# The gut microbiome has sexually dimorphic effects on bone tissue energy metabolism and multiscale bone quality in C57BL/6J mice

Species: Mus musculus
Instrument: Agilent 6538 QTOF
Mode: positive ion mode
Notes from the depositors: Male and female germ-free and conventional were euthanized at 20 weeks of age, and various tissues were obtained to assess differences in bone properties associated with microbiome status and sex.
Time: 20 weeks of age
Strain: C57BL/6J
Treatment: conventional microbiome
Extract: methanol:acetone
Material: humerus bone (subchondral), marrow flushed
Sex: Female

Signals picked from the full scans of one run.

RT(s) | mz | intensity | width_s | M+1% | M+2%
421 | 520.331 | 2.3e5 | 7 | 28 | -
421 | 542.319 | 5.6e4 | 8 | - | -
421 | 312.027 | 5.1e4 | 12 | - | -
421 | 314.027 | 1.9e4 | 10 | - | -
421 | 543.316 | 1.6e4 | 7 | - | -
421 | 523.294 | 1.6e4 | 5 | - | -
421 | 239.234 | 1.2e4 | 5 | - | -
421 | 279.642 | 1.0e4 | 7 | - | -
422 | 496.331 | 1.3e6 | 7 | 26 | 5
422 | 518.318 | 3.4e5 | 7 | 25 | -
422 | 104.104 | 1.1e5 | 20 | 6 | -
422 | 267.642 | 6.0e4 | 7 | 35 | -
422 | 534.291 | 3.5e4 | 7 | 38 | -
422 | 148.529 | 1.4e4 | 8 | - | -
422 | 586.228 | 1.2e4 | 5 | - | -
422 | 111.513 | 1.1e4 | 14 | - | -
422 | 596.257 | 1.0e4 | 7 | - | -
424 | 494.319 | 3.6e4 | 7 | 30 | -
424 | 516.301 | 1.2e4 | 5 | - | -
425 | 510.383 | 6.8e4 | 7 | 23 | -
425 | 534.387 | 1.2e4 | 7 | - | -
426 | 530.351 | 5.0e4 | 7 | 28 | -
426 | 273.661 | 2.6e4 | 7 | 36 | -
426 | 468.303 | 2.4e4 | 7 | - | -
426 | 175.118 | 2.0e4 | 42 | - | -
428 | 508.366 | 1.7e5 | 8 | 39 | -
429 | 506.353 | 4.9e4 | 5 | 28 | -
429 | 220.100 | 3.1e4 | 29 | - | -
429 | 154.129 | 1.6e4 | 16 | - | -
429 | 198.121 | 1.3e4 | 18 | - | -
429 | 268.638 | 1.1e4 | 7 | - | -
429 | 626.342 | 1.1e4 | 7 | 56 | -
429 | 417.216 | 1.1e4 | 10 | - | -
431 | 482.353 | 3.4e5 | 7 | 26 | -
431 | 504.336 | 7.8e4 | 7 | - | -
431 | 260.656 | 4.9e4 | 8 | 38 | -
436 | 118.907 | 1.1e4 | 98 | - | -
452 | 156.074 | 2.3e4 | 54 | - | -
454 | 110.067 | 1.1e5 | 63 | - | -
454 | 241.125 | 1.5e4 | 52 | - | -
456 | 214.915 | 1.2e4 | 101 | - | -
458 | 130.084 | 2.1e4 | 52 | - | -
462 | 188.914 | 1.4e4 | 112 | - | -
465 | 109.073 | 1.8e4 | 49 | - | -
478 | 101.948 | 5.3e4 | 857 | - | -
485 | 100.956 | 2.2e4 | 26 | - | -
500 | 122.961 | 7.5e4 | 305 | - | -
510 | 109.940 | 7.3e4 | 315 | - | -
516 | 113.961 | 1.1e4 | 225 | - | -
553 | 118.919 | 1.6e4 | 390 | - | -
554 | 104.104 | 8.9e4 | 8 | 6 | -
554 | 280.090 | 2.0e4 | 10 | - | -
556 | 258.107 | 3.0e4 | 8 | 12 | -
604 | 136.927 | 1.4e4 | 478 | - | -
648 | 100.956 | 1.1e4 | 53 | - | -
1056 | 113.006 | 1.2e4 | 255 | - | -
1105 | 106.001 | 6.7e4 | 439 | - | -
1109 | 194.932 | 1.1e4 | 312 | - | -
1128 | 104.005 | 3.1e4 | 286 | - | -
1137 | 131.999 | 2.3e4 | 289 | - | -
1140 | 109.940 | 9.9e4 | 212 | - | -
1143 | 112.954 | 1.1e4 | 210 | - | -
1144 | 122.961 | 1.0e5 | 214 | 9 | 6
1151 | 113.961 | 1.6e4 | 200 | - | -
1157 | 141.957 | 1.0e4 | 52 | 16 | -
1320 | 164.925 | 1.0e4 | 33 | - | -
1325 | 107.965 | 4.4e4 | 29 | - | -
1331 | 124.086 | 1.7e6 | 27 | 8 | -
1332 | 138.101 | 2.1e5 | 29 | 9 | -
1334 | 152.115 | 2.7e4 | 27 | 9 | -
1334 | 166.128 | 1.9e4 | 20 | 14 | -
1336 | 147.087 | 1.1e4 | 35 | - | -
1339 | 217.103 | 1.2e4 | 82 | - | -
1340 | 166.133 | 1.9e4 | 15 | - | -
1347 | 243.936 | 1.2e4 | 56 | - | -
1355 | 284.326 | 1.8e4 | 64 | - | -
1360 | 218.915 | 1.0e4 | 98 | - | -
1365 | 216.918 | 2.9e4 | 106 | - | -
1370 | 200.950 | 1.4e4 | 97 | - | -
1387 | 420.882 | 1.1e4 | 112 | - | -
1400 | 608.866 | 1.2e4 | 97 | - | -
1404 | 137.106 | 1.9e4 | 101 | - | -
1413 | 702.859 | 1.9e4 | 61 | - | -
1424 | 702.850 | 1.7e4 | 10 | 15 | -
1449 | 137.110 | 1.4e4 | 15 | - | -
